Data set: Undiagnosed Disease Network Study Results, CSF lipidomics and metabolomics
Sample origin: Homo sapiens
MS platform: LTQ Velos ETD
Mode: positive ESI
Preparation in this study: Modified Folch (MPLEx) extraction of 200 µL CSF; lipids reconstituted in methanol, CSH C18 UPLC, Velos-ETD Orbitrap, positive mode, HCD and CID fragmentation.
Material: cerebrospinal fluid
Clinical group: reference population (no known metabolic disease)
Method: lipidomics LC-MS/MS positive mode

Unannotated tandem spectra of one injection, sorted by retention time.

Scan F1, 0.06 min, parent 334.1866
97.108:42 99.056:25 101.061:37 109.138:25 111.139:19 113.073:39 115.135:34 123.137:21 131.072:17 149.116:22 155.127:17 167.087:25 169.151:35 171.143:46 271.255:19 299.192:26 316.371:43 317.155:100

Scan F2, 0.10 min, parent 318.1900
97.039:12 99.020:13 101.082:5 109.089:8 113.098:6 115.135:8 125.090:4 127.116:3 141.006:4 155.170:3 157.151:31 165.099:3 169.111:8 242.963:11 273.058:5 283.164:9 300.254:10 301.150:100

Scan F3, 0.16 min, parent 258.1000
113.099:3 198.032:4 213.269:5 217.027:4 222.279:6 223.094:16 240.206:26 241.121:100

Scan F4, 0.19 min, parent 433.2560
275.184:16 289.181:14 303.117:10 313.238:15 318.848:8 321.044:27 323.020:16 329.017:13 343.132:7 345.196:18 359.171:9 373.218:27 375.111:22 389.174:14 397.150:13 398.169:10 415.166:67 416.173:100

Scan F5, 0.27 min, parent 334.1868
99.091:29 101.124:46 109.118:18 113.091:37 115.132:28 123.123:15 127.123:13 131.110:20 141.137:13 149.101:28 157.083:19 167.153:23 169.121:33 171.078:39 257.108:16 274.176:11 299.191:25 317.262:100

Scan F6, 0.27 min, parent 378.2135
97.065:86 99.044:84 101.061:59 231.121:61 360.110:100

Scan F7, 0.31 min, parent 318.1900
97.000:16 98.994:18 101.080:4 109.089:6 113.146:4 125.028:5 127.026:4 136.936:4 141.061:4 155.145:5 157.051:34 169.131:7 241.138:4 243.114:5 255.200:4 283.183:9 300.349:13 301.102:100

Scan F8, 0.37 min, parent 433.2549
271.056:9 275.190:9 289.214:10 313.139:18 319.226:8 320.902:40 322.953:20 345.160:14 348.895:12 357.226:11 371.290:9 373.150:49 375.026:22 387.213:11 388.956:28 391.173:11 415.134:72 416.256:100

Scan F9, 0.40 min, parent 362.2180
97.077:9 99.074:11 111.141:4 113.107:10 115.096:5 141.114:5 157.125:10 211.136:4 232.116:9 277.188:8 285.175:4 299.008:10 301.144:4 302.183:12 303.110:6 327.202:26 344.333:16 345.144:100

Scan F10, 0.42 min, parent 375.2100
205.083:10 271.083:12 287.268:16 290.992:11 298.215:12 301.171:13 303.215:11 312.109:10 315.108:29 317.133:23 319.047:43 329.276:13 331.130:24 332.929:10 339.191:21 340.201:23 357.144:100 358.137:70

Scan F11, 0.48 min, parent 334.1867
97.055:40 99.074:16 101.125:43 109.103:28 111.011:16 113.014:29 115.091:25 123.089:9 141.080:12 148.993:16 157.114:17 167.147:21 169.055:36 171.175:38 257.151:13 299.255:19 316.163:29 317.118:100

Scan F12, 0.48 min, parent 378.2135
97.065:99 99.044:100 111.081:46 113.061:66 115.076:75 123.080:60 123.122:40 125.060:65 161.971:47 176.012:50 206.246:51 209.071:50 360.113:70 360.247:62 363.422:44 373.789:55

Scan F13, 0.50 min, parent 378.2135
95.079:16 99.026:34 101.060:22 113.059:22 115.124:30 123.157:14 141.088:18 157.072:21 248.147:20 291.269:12 304.183:11 318.061:36 319.254:12 336.113:14 337.175:13 343.337:30 360.200:83 361.206:100

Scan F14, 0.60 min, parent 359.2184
123.069:13 169.193:8 197.114:14 213.064:12 227.180:15 255.175:17 271.110:14 285.143:9 299.055:31 300.160:9 301.035:34 313.035:13 315.256:13 317.155:8 323.141:9 324.286:19 341.154:100 342.210:57

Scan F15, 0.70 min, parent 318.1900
95.064:5 97.089:11 99.103:11 101.136:6 113.117:6 123.127:4 137.157:4 155.114:3 157.087:27 169.099:10 203.104:3 243.176:7 255.255:3 273.300:3 283.133:9 300.272:12 301.147:100 301.807:4

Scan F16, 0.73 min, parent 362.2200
97.070:14 99.120:14 101.118:11 111.032:8 113.126:11 115.094:7 123.132:9 157.055:14 232.245:6 277.274:6 285.138:6 302.092:6 303.054:7 317.301:11 319.114:9 327.111:21 344.290:29 345.128:100

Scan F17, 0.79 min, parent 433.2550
210.981:15 243.136:12 275.035:12 289.005:10 313.223:14 321.031:38 322.849:18 345.173:33 359.173:13 369.201:11 373.157:33 374.138:12 375.000:14 377.198:10 389.115:26 397.209:13 415.257:100 416.227:71

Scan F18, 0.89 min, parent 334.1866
97.135:38 99.064:20 101.128:35 109.098:19 111.053:17 113.046:22 115.099:35 123.079:15 141.097:13 149.090:20 157.127:18 167.114:25 169.094:27 171.130:41 257.168:21 299.075:16 316.222:36 317.117:100

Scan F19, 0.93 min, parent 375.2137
237.256:7 255.148:11 257.245:7 271.230:9 287.165:13 290.169:11 301.144:16 312.153:8 313.120:13 315.166:15 317.108:15 319.167:25 331.151:18 333.161:7 339.227:8 340.238:7 357.251:100 358.195:44

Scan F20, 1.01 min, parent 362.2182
99.072:16 101.087:7 109.119:4 113.069:10 115.074:8 141.151:4 157.114:10 232.139:4 243.071:4 285.065:6 302.222:9 303.127:6 304.180:5 317.209:5 327.134:18 344.201:27 345.141:100 346.017:4

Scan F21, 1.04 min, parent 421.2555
237.102:7 239.234:7 251.249:7 267.113:6 291.122:10 307.302:6 321.204:9 333.224:13 346.962:8 359.189:13 361.186:31 363.170:28 375.319:9 376.252:6 377.186:21 385.250:15 403.231:100 404.138:24

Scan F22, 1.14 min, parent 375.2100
252.993:6 255.209:6 261.114:7 277.189:5 293.189:7 297.129:7 301.199:7 315.175:21 316.094:7 317.084:17 319.141:23 329.272:10 331.011:15 333.170:6 339.102:14 343.031:7 357.150:100 358.165:47

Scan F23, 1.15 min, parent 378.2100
97.065:61 99.044:100 101.060:46 115.075:62 118.951:30 123.082:57 141.091:37 250.159:30 360.230:32 360.275:32

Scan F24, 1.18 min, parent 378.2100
99.070:41 111.068:25 115.151:30 123.147:18 140.929:25 157.099:24 248.146:21 293.028:21 315.278:18 317.237:19 318.216:26 320.979:16 333.993:17 342.231:19 343.156:34 355.195:23 360.254:100 361.160:98

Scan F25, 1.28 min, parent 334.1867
97.013:37 98.975:20 101.080:31 111.140:14 113.030:19 115.037:27 123.010:13 141.129:13 149.086:30 157.041:14 167.148:15 169.017:16 171.053:45 267.206:12 298.976:17 316.209:32 317.135:100 334.185:24

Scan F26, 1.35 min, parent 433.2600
149.176:9 275.240:14 279.221:8 289.175:15 307.292:8 315.175:9 320.979:29 323.072:24 345.242:21 373.055:23 374.211:8 375.120:21 388.395:7 389.231:14 397.299:13 398.273:9 415.219:100 416.308:75

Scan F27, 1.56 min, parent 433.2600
127.037:8 141.084:7 275.037:10 301.075:7 303.200:7 313.109:11 320.967:36 322.976:20 345.210:11 373.019:48 375.086:25 377.085:7 387.261:13 391.443:8 397.311:9 398.256:8 415.190:100 416.257:71

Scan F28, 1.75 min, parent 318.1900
99.018:18 101.089:4 109.141:5 115.050:6 123.087:3 125.091:4 127.074:7 157.128:29 165.153:4 169.158:11 241.057:3 243.027:7 255.152:3 258.295:3 283.130:12 300.008:10 301.104:100

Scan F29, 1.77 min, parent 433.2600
127.151:13 261.231:9 289.238:18 313.292:13 319.182:11 320.873:42 322.943:32 345.228:22 347.777:10 359.149:14 371.066:12 373.031:37 375.132:19 387.291:9 389.174:28 397.362:12 415.186:100 416.161:93

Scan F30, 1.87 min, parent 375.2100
167.048:7 225.204:7 235.178:7 287.100:9 290.974:8 298.172:6 313.093:6 315.180:21 315.951:6 317.134:24 319.173:16 331.171:31 333.246:8 339.382:14 340.285:12 347.366:14 357.142:100 358.087:53
